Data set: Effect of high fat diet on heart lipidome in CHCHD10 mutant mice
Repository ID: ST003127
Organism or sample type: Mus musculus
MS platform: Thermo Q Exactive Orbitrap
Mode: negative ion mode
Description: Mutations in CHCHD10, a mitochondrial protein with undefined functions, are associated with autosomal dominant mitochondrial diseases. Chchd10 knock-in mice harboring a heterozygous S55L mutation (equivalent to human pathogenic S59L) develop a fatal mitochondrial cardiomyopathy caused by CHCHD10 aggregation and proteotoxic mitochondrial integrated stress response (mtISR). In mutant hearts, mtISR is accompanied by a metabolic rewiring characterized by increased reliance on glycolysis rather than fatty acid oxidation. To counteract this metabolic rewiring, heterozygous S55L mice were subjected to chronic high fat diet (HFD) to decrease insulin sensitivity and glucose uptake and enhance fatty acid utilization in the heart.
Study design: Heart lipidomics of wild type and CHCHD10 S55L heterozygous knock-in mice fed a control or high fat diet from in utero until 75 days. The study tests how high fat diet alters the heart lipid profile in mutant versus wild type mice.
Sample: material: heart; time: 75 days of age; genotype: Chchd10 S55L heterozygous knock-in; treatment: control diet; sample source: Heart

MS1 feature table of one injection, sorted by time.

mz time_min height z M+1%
257.0759 2.11 8.0e4 - -
245.0480 2.11 7.3e4 - -
311.9899 2.11 6.0e4 - -
431.1412 2.11 5.9e4 - -
343.1181 2.11 5.0e4 - -
359.1254 2.13 2.2e5 1 23
201.0383 2.13 1.9e5 - -
231.0320 2.13 1.4e5 - -
221.0126 2.13 8.5e4 - -
289.0384 2.13 7.9e4 - -
342.0883 2.13 6.7e4 - -
418.0933 2.13 6.6e4 - -
258.0598 2.13 6.2e4 - -
386.1146 2.13 5.0e4 - -
263.0090 2.13 4.5e4 - -
346.1275 2.13 4.1e4 - -
313.1000 2.15 1.6e5 - -
357.1059 2.15 9.2e4 - -
560.2770 2.15 7.2e4 1 28
402.1383 2.15 6.7e4 - -
559.0686 2.15 4.5e4 - -
218.9826 2.15 4.1e4 - -
277.1231 2.17 4.7e5 1 13
331.0847 2.17 8.8e4 - -
367.1549 2.17 8.0e4 - -
391.1168 2.17 7.4e4 - -
279.0725 2.17 6.9e4 - -
315.0973 2.17 6.7e4 - -
616.2922 2.17 4.6e4 1 43
315.1750 2.17 4.4e4 - -
269.0439 2.19 4.0e5 1 9
323.0989 2.19 4.0e5 1 13
355.1107 2.19 1.2e5 - -
233.0671 2.19 1.2e5 - -
261.1348 2.19 1.1e5 - -
409.1657 2.19 7.5e4 1 21
374.1760 2.19 5.6e4 - -
319.1337 2.19 4.3e4 - -
329.1911 2.25 2.0e5 1 19
298.9435 2.25 7.8e4 - -
659.3965 2.29 6.0e4 1 42
356.2198 2.31 4.8e4 - -
280.0944 2.35 5.0e4 - -
329.1151 2.37 1.4e5 1 22
228.1609 2.43 9.1e4 1 14
341.1156 2.45 6.3e4 1 23
313.1203 2.57 1.6e5 1 23
497.1686 2.59 7.0e4 - -
447.1354 2.63 1.6e5 1 21
329.2342 2.69 2.1e5 1 22
327.2185 2.79 6.4e4 1 24
267.1147 2.96 5.0e4 1 20
432.1786 3.02 6.2e4 1 25
469.3658 3.08 1.8e5 1 30
532.3617 3.08 1.1e5 1 30
270.2082 3.10 9.7e4 1 17
581.2421 3.18 1.2e5 1 38
488.2388 3.26 8.6e4 1 25
410.2223 3.28 4.2e5 1 21
785.4760 3.28 1.8e5 1 50
499.2606 3.28 1.4e5 1 23
464.2774 3.28 1.3e5 1 28
472.2229 3.30 4.8e4 1 22
329.0477 3.44 3.1e5 1 10
375.0532 3.44 1.0e5 1 14
392.0436 3.44 7.6e4 1 18
365.0243 3.44 7.1e4 1 15
581.2422 3.52 2.3e5 1 38
516.3665 3.59 7.8e4 1 28
267.1146 3.63 4.6e4 1 17
448.1753 3.75 2.4e5 1 19
431.1849 3.77 4.6e5 1 24
421.1564 3.77 2.1e5 1 20
661.2781 3.85 4.2e4 1 31
350.1263 3.95 1.2e5 1 14
382.1315 3.95 4.9e4 1 23
311.2236 3.97 1.4e5 1 21
390.2409 4.13 1.2e5 1 22
505.2586 4.13 4.7e4 1 27
643.2908 4.25 1.3e5 1 38
581.2422 4.27 6.1e4 1 43
568.2695 4.29 5.6e5 1 33
586.3165 4.39 6.9e4 1 29
539.2572 4.39 4.1e4 1 31
704.2693 4.43 6.9e4 1 29
749.2485 4.43 5.8e4 1 38
687.2779 4.45 2.5e5 1 30
739.2496 4.45 7.2e4 1 38
755.2656 4.45 5.3e4 1 46
498.3559 4.47 1.4e5 1 27
544.2692 4.50 1.0e5 1 31
481.3655 4.50 1.0e5 1 30
379.1568 4.50 8.7e4 1 24
396.1468 4.52 1.1e5 1 22
309.1749 4.56 1.5e5 1 14
279.1641 4.58 1.4e5 1 15
481.2583 4.58 6.7e4 1 27
555.2740 4.60 7.3e4 1 34
520.2692 4.62 1.0e5 1 23
645.3063 4.64 7.8e4 1 32
562.3163 4.74 9.9e4 1 36
531.2740 4.82 1.0e5 1 29
565.2731 4.82 5.7e4 1 25
353.2011 4.88 8.9e4 1 17
575.2614 4.94 6.0e4 1 30
271.2284 4.98 6.3e4 1 19
538.3160 5.00 2.9e5 1 29
512.3001 5.00 1.8e5 1 23
680.3195 5.02 2.5e5 1 34
629.3220 5.02 1.5e5 1 33
664.3039 5.02 9.8e4 1 29
552.3098 5.02 7.9e4 1 30
602.3034 5.02 7.7e4 1 32
748.3072 5.02 6.6e4 1 39
397.2270 5.02 5.9e4 1 25
742.2911 5.02 5.7e4 1 37
689.2941 5.02 4.8e4 1 41
697.3117 5.02 4.1e4 1 20
485.0697 5.04 9.6e4 1 24
645.3058 5.09 9.6e4 1 34
386.2378 5.09 9.0e4 1 23
570.2847 5.13 2.1e5 1 37
393.1723 5.15 1.3e5 1 24
653.3026 5.17 1.7e5 1 39
410.1621 5.17 1.3e5 1 23
507.2732 5.21 3.7e5 - -
327.1803 5.21 8.8e4 1 22
303.2332 5.21 7.9e4 1 23
295.2280 5.23 1.7e5 1 23
622.2559 5.23 1.2e5 1 35
644.2375 5.23 9.5e4 1 28
722.2246 5.23 5.2e4 1 45
1049.5652 5.23 4.4e4 - -
850.4716 5.23 4.2e4 1 57
741.2968 5.23 4.2e4 - -
592.2663 5.25 4.5e5 1 32
656.3189 5.25 4.1e5 1 38
326.1879 5.25 4.0e5 1 12
605.3217 5.25 2.2e5 1 36
609.2572 5.25 1.7e5 1 26
528.3093 5.25 1.6e5 1 26
578.3023 5.25 1.6e5 1 34
660.2539 5.25 1.5e5 1 26
323.1900 5.25 1.2e5 1 23
1067.6119 5.25 1.2e5 1 58
640.3023 5.25 1.2e5 1 31
654.2371 5.25 9.7e4 1 44
608.2402 5.25 6.9e4 - -
673.3108 5.25 6.6e4 - -
718.2899 5.25 6.1e4 1 48
450.2633 5.25 5.9e4 1 36
672.2922 5.25 5.8e4 - -
582.2373 5.25 5.7e4 1 33
734.2615 5.25 4.9e4 - -
624.2033 5.25 4.9e4 1 22
708.2904 5.25 4.7e4 - -
646.2889 5.25 4.5e4 1 20
736.2614 5.25 4.3e4 1 36
728.2417 5.25 4.2e4 1 50
786.2770 5.25 4.1e4 - -
293.1777 5.27 2.8e5 - -
724.3067 5.27 1.1e5 1 38
640.3272 5.27 9.7e4 1 42
486.3440 5.29 1.0e5 1 31
606.3029 5.29 4.8e4 - -
611.3145 5.31 5.0e4 - -
712.2618 5.34 1.1e5 1 44
279.2330 5.34 8.6e4 1 20
565.2733 5.34 6.6e4 - -
241.1810 5.34 6.2e4 - -
554.3022 5.36 4.6e5 1 34
1083.6636 5.36 4.0e5 1 60
616.3026 5.36 3.9e5 1 30
700.3060 5.36 3.8e5 1 31
648.2926 5.36 2.1e5 - -
694.2892 5.36 2.0e5 1 32
649.3099 5.36 1.8e5 1 34
710.2615 5.36 1.5e5 - -
716.2809 5.36 1.2e5 - -
762.2765 5.36 1.1e5 1 45
622.2880 5.36 1.0e5 1 41
709.2549 5.36 9.6e4 - -
533.2890 5.36 9.1e4 1 32
768.2939 5.36 8.8e4 1 40
717.2978 5.36 7.9e4 - -
778.2491 5.36 7.7e4 - -
689.2927 5.36 6.1e4 - -
830.2636 5.36 5.5e4 - -
752.2770 5.36 5.4e4 - -
1168.6389 5.36 5.3e4 - -
1219.6379 5.36 5.2e4 - -
690.2742 5.36 4.9e4 - -
293.2124 5.36 4.8e4 - -
777.2451 5.36 4.7e4 - -
1073.6346 5.36 4.7e4 - -
784.2687 5.36 4.7e4 - -
678.3106 5.36 4.3e4 - -
1236.6225 5.36 4.2e4 - -
684.2898 5.38 1.3e5 1 35
1151.6507 5.38 1.2e5 1 76
1043.6118 5.38 1.2e5 1 63
844.5170 5.38 1.2e5 1 37
1100.6541 5.38 6.1e4 1 80
639.2814 5.38 5.7e4 - -
608.3581 5.38 5.6e4 - -
780.2479 5.38 5.2e4 1 61
830.5025 5.38 4.5e4 - -
751.2648 5.38 4.3e4 - -
733.2709 5.38 4.2e4 - -
614.3469 5.40 5.5e5 1 34
557.2874 5.40 2.0e5 1 31
291.1604 5.40 6.5e4 - -
1019.6120 5.42 1.4e5 1 52
568.2660 5.44 3.6e5 1 34
647.3209 5.44 3.0e5 1 33
585.2573 5.44 1.4e5 1 29
636.2542 5.44 1.0e5 - -
598.2567 5.44 7.3e4 1 26
596.3348 5.44 7.3e4 - -
630.2368 5.44 6.9e4 - -
616.3265 5.44 6.6e4 - -
584.2398 5.44 6.1e4 - -
450.2630 5.46 4.2e5 1 27
620.2615 5.46 9.0e4 1 28
558.2378 5.46 5.2e4 1 20
620.2370 5.46 4.4e4 - -
367.2160 5.48 7.8e4 1 20
653.3021 5.52 3.6e5 1 32
637.3302 5.52 8.8e4 1 38
267.1967 5.52 7.2e4 - -
544.2663 5.56 3.4e5 1 25
554.3023 5.56 3.0e5 - -
319.2280 5.56 2.1e5 1 21
995.6120 5.56 1.6e5 1 44
694.2895 5.56 1.4e5 1 37
561.2569 5.56 1.4e5 1 21
1083.6640 5.56 1.2e5 1 58
639.2784 5.56 9.5e4 1 40
716.2809 5.56 7.4e4 - -
591.2877 5.56 6.7e4 - -
1151.6518 5.56 6.0e4 - -
560.2391 5.56 5.1e4 - -
752.2767 5.56 4.8e4 - -
1063.5990 5.56 4.6e4 - -
707.2658 5.56 4.2e4 - -
504.3098 5.58 4.4e5 1 25
526.2947 5.58 3.9e5 1 26
649.3107 5.58 1.3e5 1 39
496.2686 5.58 1.2e5 1 27
567.3398 5.58 1.0e5 - -
411.2425 5.58 8.3e4 - -
612.2536 5.58 7.8e4 1 38
717.2984 5.58 7.1e4 1 25
712.2622 5.58 6.3e4 1 48
709.2538 5.58 6.1e4 - -
690.2771 5.58 5.6e4 - -
461.2680 5.58 4.7e4 - -
784.2678 5.58 4.4e4 - -
606.2370 5.58 4.3e4 - -
207.1391 5.58 4.2e4 - -
483.2733 5.60 2.2e5 1 29
297.2437 5.60 1.7e5 1 29
552.3316 5.60 4.1e4 - -
858.5333 5.62 5.0e4 1 54
546.2869 5.62 4.4e4 - -
309.1711 5.62 4.2e4 - -
528.2736 5.64 3.5e5 1 32
526.3156 5.64 1.2e5 1 27
407.1878 5.66 1.7e5 1 25
567.2881 5.66 1.5e5 1 36
424.1781 5.66 1.4e5 1 22
475.1753 5.66 4.6e4 1 28
362.2375 5.68 2.0e5 1 21
607.3384 5.68 9.4e4 1 28
416.3387 5.68 5.5e4 - -
658.3349 5.70 1.6e5 1 32
801.9854 5.70 1.6e5 1 19
682.3346 5.70 1.1e5 1 38
665.2930 5.70 1.0e5 1 33
559.3048 5.70 7.6e4 1 37
623.3208 5.70 7.6e4 1 32
784.9950 5.70 7.1e4 - -
631.3374 5.70 5.4e4 - -
726.3225 5.70 4.7e4 1 33
580.3181 5.70 4.6e4 - -
606.3421 5.72 1.3e5 - -
561.2569 5.72 9.0e4 - -
337.2059 5.74 1.0e5 1 15
522.2843 5.74 8.0e4 1 26
577.2767 5.76 1.9e5 1 28
504.2740 5.76 8.4e4 1 30
640.3634 5.76 7.8e4 1 40
594.2668 5.76 7.6e4 1 25
645.2647 5.76 5.9e4 1 33
643.3199 5.78 3.4e5 1 34
554.2880 5.78 1.1e5 1 30
307.1953 5.78 6.8e4 - -
551.2613 5.80 1.3e5 1 21
593.3044 5.80 1.1e5 1 33
250.1452 5.80 8.7e4 1 20
568.2500 5.80 5.1e4 - -
552.3316 5.82 5.4e4 1 25
388.2533 5.84 1.3e5 1 23
417.2113 5.84 5.0e4 1 27
502.2949 5.88 2.9e5 1 28
255.2333 5.88 5.6e4 1 22
662.2714 5.88 5.4e4 1 32
243.1968 5.88 5.4e4 - -
594.2838 5.90 1.5e5 1 31
611.2733 5.90 6.7e4 1 28
608.3193 5.94 3.0e5 1 34
381.2321 5.94 5.8e4 - -
592.3039 5.94 5.1e4 - -
480.3099 5.96 1.1e5 1 25
676.3067 5.96 1.0e5 1 31
530.3030 5.96 8.7e4 1 23
295.2282 5.96 7.9e4 1 17
558.3253 5.96 4.6e4 - -
473.2832 5.98 2.7e5 1 30
619.3198 5.98 2.3e5 1 32
522.2859 5.98 9.4e4 1 28
489.2783 6.00 1.6e5 1 31
616.3630 6.02 3.0e5 1 37
281.2488 6.02 1.0e5 1 26
470.3493 6.02 5.9e4 1 32
409.2364 6.04 1.1e5 1 23
554.2888 6.06 1.6e5 1 31
585.3048 6.06 1.4e5 1 31
624.3077 6.08 1.1e5 - -
709.3665 6.08 4.4e4 - -
506.3251 6.10 4.0e5 1 32
702.3219 6.10 3.6e5 1 32
618.3185 6.10 2.2e5 - -
651.3250 6.10 2.0e5 1 27
696.3047 6.10 1.4e5 - -
719.3129 6.10 9.9e4 - -
764.2925 6.10 9.6e4 1 43
770.3083 6.10 8.8e4 1 37
299.2591 6.10 8.6e4 - -
590.3806 6.10 8.5e4 - -
686.3048 6.10 8.2e4 1 46
714.2779 6.10 7.5e4 - -
1155.6816 6.10 7.0e4 - -
711.2703 6.10 5.3e4 - -
787.2999 6.10 4.2e4 - -
556.3176 6.12 3.3e5 - -
1087.6951 6.12 1.9e5 1 53
650.3079 6.12 1.5e5 - -
680.3272 6.12 4.4e4 - -
460.2835 6.14 3.0e5 1 27
1129.6668 6.14 2.2e5 1 71
1078.6693 6.14 1.1e5 1 68
1146.6538 6.14 8.2e4 - -
1197.6532 6.14 8.0e4 - -
1051.6489 6.14 7.9e4 - -
681.4105 6.14 7.9e4 - -
452.2783 6.16 5.0e5 - -
640.2560 6.16 8.1e4 - -
540.6555 6.16 7.8e4 - -
1233.6072 6.16 7.5e4 - -
727.2644 6.16 6.8e4 - -
584.3570 6.16 6.5e4 - -
710.2442 6.16 6.0e4 - -
624.3520 6.16 5.6e4 - -
435.2516 6.16 4.8e4 - -
1052.6535 6.18 3.2e5 1 61
1171.6394 6.18 2.7e5 1 46
1120.6379 6.18 1.9e5 1 62
685.2543 6.18 1.7e5 - -
1087.6338 6.18 1.3e5 1 54
1093.6209 6.18 1.1e5 1 45
1119.6272 6.18 9.8e4 - -
1187.6135 6.18 9.6e4 - -
760.2670 6.18 8.7e4 - -
255.2327 6.18 6.6e4 - -
806.5021 6.18 5.9e4 - -
708.2447 6.18 5.8e4 - -
761.2807 6.18 5.7e4 - -
695.9962 6.18 5.2e4 - -
1137.6297 6.18 5.2e4 - -
822.2352 6.18 5.0e4 - -
592.3030 6.20 5.7e5 1 28
670.2887 6.20 4.0e5 1 36
624.2913 6.20 3.7e5 - -
625.3108 6.20 3.3e5 1 33
598.2890 6.20 2.6e5 1 39
744.2933 6.20 2.2e5 1 33
688.2612 6.20 2.1e5 1 33
660.2896 6.20 2.0e5 1 33
738.2767 6.20 1.9e5 1 38
1530.9951 6.20 1.7e5 1 72
693.2970 6.20 1.7e5 - -
1025.6343 6.20 1.5e5 1 84
686.2603 6.20 1.3e5 - -
1188.6242 6.20 1.3e5 - -
1165.6210 6.20 1.0e5 1 52
834.5321 6.20 8.3e4 - -
754.2475 6.20 8.2e4 - -
1239.6263 6.20 7.0e4 - -
1547.9840 6.20 6.9e4 - -
